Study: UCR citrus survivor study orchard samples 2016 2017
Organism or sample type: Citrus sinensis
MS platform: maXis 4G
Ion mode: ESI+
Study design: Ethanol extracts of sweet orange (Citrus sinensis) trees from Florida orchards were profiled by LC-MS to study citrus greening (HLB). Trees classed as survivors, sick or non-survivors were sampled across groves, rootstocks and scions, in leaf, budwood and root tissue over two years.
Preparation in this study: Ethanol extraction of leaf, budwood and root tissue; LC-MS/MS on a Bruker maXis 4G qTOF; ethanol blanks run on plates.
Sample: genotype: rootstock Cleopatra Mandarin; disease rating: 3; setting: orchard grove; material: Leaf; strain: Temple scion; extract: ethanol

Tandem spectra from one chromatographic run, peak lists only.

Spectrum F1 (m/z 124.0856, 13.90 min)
83.061,2
124.086,100

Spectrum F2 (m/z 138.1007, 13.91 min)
116.969,6
120.038,11
138.103,100

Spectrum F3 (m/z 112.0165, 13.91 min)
78.999,7
84.944,9
88.003,33
96.877,5
97.009,100
98.005,19
99.005,6
100.012,12
101.015,9
101.100,4
106.012,72
107.010,14
110.013,7

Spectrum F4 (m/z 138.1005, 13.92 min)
80.946,11
97.075,13
110.073,12
111.064,9
117.096,11
119.058,10
120.066,7
138.101,100

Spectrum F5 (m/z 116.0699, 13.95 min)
74.940,19
92.946,10
104.955,16
116.066,100

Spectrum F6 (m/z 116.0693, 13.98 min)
74.937,12
94.940,8
110.958,6
116.068,100

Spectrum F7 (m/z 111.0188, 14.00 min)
88.004,57
89.002,14
97.008,100
98.006,9
100.011,20
101.013,10
106.013,80

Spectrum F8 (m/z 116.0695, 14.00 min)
115.088,32
115.936,11
115.962,51
116.070,100

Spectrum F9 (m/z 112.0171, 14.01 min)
74.936,9
78.996,14
88.003,100
89.002,22
97.008,68
98.003,38
99.009,16
101.006,7
102.014,15
103.940,9
106.013,93
107.010,38
109.020,26
112.017,12

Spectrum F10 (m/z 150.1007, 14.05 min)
80.917,9
80.946,26
107.962,9
108.078,7
123.972,10
128.067,9
132.079,10
133.074,12
143.060,7
150.099,100

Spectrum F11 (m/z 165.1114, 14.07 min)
83.058,8
107.058,8
108.084,8
118.965,8
122.058,8
123.091,8
124.085,22
125.068,9
125.084,29
139.120,7
145.958,10
148.071,16
165.111,100

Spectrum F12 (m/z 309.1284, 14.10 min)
80.946,7
107.962,12
138.912,15
139.043,11
162.905,10
175.954,10
180.076,7
184.893,10
213.053,10
236.096,8
240.957,10
242.842,10
250.007,9
254.082,9
267.099,7
302.042,10
307.142,13
309.129,100

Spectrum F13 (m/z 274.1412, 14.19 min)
80.942,8
88.074,10
90.972,9
172.076,36
173.074,8
175.085,9
186.886,8
190.904,10
202.084,58
210.220,10
216.096,13
217.139,10
224.107,9
226.085,10
232.868,11
272.194,11
272.270,9
274.144,100

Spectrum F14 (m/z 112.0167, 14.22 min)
77.974,12
79.001,13
88.004,31
89.001,7
95.999,10
96.080,7
97.009,100
98.006,21
100.010,7
106.015,21
107.010,28
108.971,5
109.015,9
110.013,8
112.016,7

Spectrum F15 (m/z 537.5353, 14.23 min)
281.295,18
282.278,100
283.280,19
299.304,20
300.307,4
537.533,69

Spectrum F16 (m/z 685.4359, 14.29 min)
87.042,1
193.084,1
216.920,2
229.024,1
284.816,1
322.884,1
380.745,1
391.655,1
458.654,1
496.217,1
553.333,2
559.504,2
559.537,3
560.518,2
608.386,2
621.989,1
665.450,2
685.438,100

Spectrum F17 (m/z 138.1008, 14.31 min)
95.074,10
97.074,5
112.067,7
119.022,7
123.070,10
134.983,8
138.099,100

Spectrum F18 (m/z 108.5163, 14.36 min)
106.013,100

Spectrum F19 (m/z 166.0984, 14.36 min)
80.940,8
83.057,21
107.058,10
123.083,7
124.083,40
125.082,22
148.082,25
149.080,26
150.064,7
151.108,7
166.099,100

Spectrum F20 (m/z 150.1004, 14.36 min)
80.927,10
80.946,40
82.943,7
107.071,9
110.083,14
124.052,7
124.082,9
125.069,9
130.976,7
132.051,9
133.073,9
150.101,100

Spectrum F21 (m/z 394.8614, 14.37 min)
90.976,56
107.967,14
138.902,15
140.026,16
156.046,9
158.963,52
160.032,21
188.910,11
190.899,22
208.903,10
226.950,100
227.999,14
256.965,12
257.101,10
280.119,10
308.087,10
365.175,9
393.228,10

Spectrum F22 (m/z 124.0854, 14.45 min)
107.058,1
124.085,100

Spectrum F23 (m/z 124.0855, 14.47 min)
123.090,13
123.962,1
124.039,1
124.086,100

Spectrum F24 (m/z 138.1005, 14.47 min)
80.937,3
94.071,7
95.061,5
97.047,3
122.092,5
138.102,100

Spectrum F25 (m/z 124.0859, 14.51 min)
123.068,1
123.090,13
123.964,1
124.086,100

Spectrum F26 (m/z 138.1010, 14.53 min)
80.945,7
95.058,3
96.063,3
116.972,2
119.060,3
126.020,5
138.101,100

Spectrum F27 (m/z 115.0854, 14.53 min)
92.948,6
115.085,100

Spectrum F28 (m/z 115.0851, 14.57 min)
111.506,12
115.085,100

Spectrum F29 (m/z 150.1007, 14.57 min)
80.945,10
82.067,4
82.947,6
90.976,7
93.042,5
109.075,3
123.070,4
124.079,6
125.070,6
133.075,6
135.103,7
137.089,6
150.098,100

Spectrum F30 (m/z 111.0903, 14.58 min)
88.004,6
89.000,7
93.037,2
97.008,8
98.006,5
101.012,4
106.014,7
109.021,2
111.090,100

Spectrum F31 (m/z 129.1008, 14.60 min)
85.072,6
87.088,23
117.979,6
119.972,6
129.102,100

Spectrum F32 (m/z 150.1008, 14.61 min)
109.077,6
111.068,8
133.072,9
150.101,100

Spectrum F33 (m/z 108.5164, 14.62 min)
88.003,100
98.011,74
106.003,50

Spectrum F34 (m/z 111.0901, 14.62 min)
78.997,5
88.003,22
89.001,9
97.009,100
98.006,18
100.012,17
106.014,47
107.012,16
109.018,12
111.091,18

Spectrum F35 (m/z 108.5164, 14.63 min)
87.003,14
88.005,15
97.009,10
98.013,100
105.011,11
107.016,11

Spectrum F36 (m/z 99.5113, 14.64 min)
74.927,3
78.999,5
84.945,4
88.004,49
88.083,5
96.967,5
97.009,100
97.123,4
98.005,18

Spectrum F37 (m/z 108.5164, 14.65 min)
77.993,3
86.003,8
87.002,43
87.991,4
88.005,7
89.008,5
95.010,7
96.008,31
97.009,15
98.012,100
103.950,3
106.014,7
107.016,10

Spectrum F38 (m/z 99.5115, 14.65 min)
78.998,7
87.002,4
88.004,29
88.999,4
96.010,6
97.008,100
98.007,15

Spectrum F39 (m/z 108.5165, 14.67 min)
86.004,4
87.004,67
88.021,3
95.011,5
95.030,5
96.008,90
97.008,7
98.013,100
99.002,5
100.011,8
105.016,14
106.018,5
107.015,8

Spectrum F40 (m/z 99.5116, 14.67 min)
74.938,4
77.999,4
83.891,4
87.004,15
87.877,4
88.003,24
88.021,4
90.945,7
96.008,26
96.864,3
97.009,100
98.009,10

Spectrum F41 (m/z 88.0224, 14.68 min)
77.997,56
78.989,73
86.006,100

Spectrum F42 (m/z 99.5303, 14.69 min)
79.018,6
83.000,7
87.002,72
88.004,52
88.020,11
90.946,9
91.950,6
96.008,91
97.009,100
97.027,27
98.006,9

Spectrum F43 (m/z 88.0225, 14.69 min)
77.000,48
77.077,26
86.008,100

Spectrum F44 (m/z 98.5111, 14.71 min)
77.998,7
84.000,4
86.005,7
87.005,100
88.008,5
88.879,4
88.955,7
90.945,8
95.012,4
95.960,3
96.009,77
96.092,4
97.010,17

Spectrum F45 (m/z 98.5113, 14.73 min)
77.998,10
84.010,4
86.004,8
87.004,75
88.001,10
90.947,9
92.116,3
95.027,4
96.009,100
96.995,4
97.010,9

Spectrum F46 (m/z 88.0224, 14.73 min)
77.994,17
86.006,100

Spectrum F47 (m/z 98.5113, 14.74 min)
77.998,11
86.005,7
87.003,100
90.947,13
95.011,5
96.008,83
97.008,4

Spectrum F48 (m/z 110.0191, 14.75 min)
77.998,9
86.006,9
87.003,100
95.011,5
96.008,90
97.008,6
98.014,5
99.012,22
99.947,4
105.015,4
106.016,4
110.019,13

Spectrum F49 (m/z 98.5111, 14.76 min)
77.997,8
86.005,6
87.003,99
90.948,5
96.009,100

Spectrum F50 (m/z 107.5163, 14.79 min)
86.006,100
87.003,33
87.059,26
95.011,39
96.003,24
99.011,69
100.981,28

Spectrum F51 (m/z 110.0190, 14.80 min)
77.998,9
86.006,9
87.004,100
95.010,7
96.008,98
97.009,7
98.013,5
99.013,27
99.947,5
105.013,8
106.012,6
107.018,4
110.019,17

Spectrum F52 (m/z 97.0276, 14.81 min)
87.003,100

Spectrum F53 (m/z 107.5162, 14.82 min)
84.016,77
86.002,100
87.003,68
88.952,40
95.009,64
95.029,62
98.009,66
104.914,21
105.049,26

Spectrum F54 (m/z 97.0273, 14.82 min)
86.005,14
87.004,100
88.952,10
90.947,6

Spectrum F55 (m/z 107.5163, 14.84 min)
78.994,11
81.937,28
86.005,100
87.003,29
90.002,16
95.010,73
96.008,28
97.001,45
98.012,18
104.032,18

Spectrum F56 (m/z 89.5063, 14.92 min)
77.999,5
86.005,8
87.003,100

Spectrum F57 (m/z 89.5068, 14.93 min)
86.007,4
87.003,100

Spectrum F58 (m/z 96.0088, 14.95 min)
77.999,15
83.035,8
86.010,12
87.004,100
90.918,6
90.946,11
96.009,68

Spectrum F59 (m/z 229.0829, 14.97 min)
90.947,5
91.053,4
113.963,6
114.972,15
158.069,5
159.973,5
163.903,4
163.939,17
169.066,4
175.041,6
181.949,42
186.955,23
187.039,5
187.959,5
203.936,4
204.967,14
211.067,4
229.085,100

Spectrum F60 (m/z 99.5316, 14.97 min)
77.997,6
79.019,4
86.005,14
87.003,100
90.945,12
95.013,6
96.009,65
97.009,7
98.007,3

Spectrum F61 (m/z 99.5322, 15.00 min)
77.995,4
86.007,6
87.004,100
88.006,7
88.023,7
90.947,17
95.028,3
96.009,75
97.009,13
98.006,10
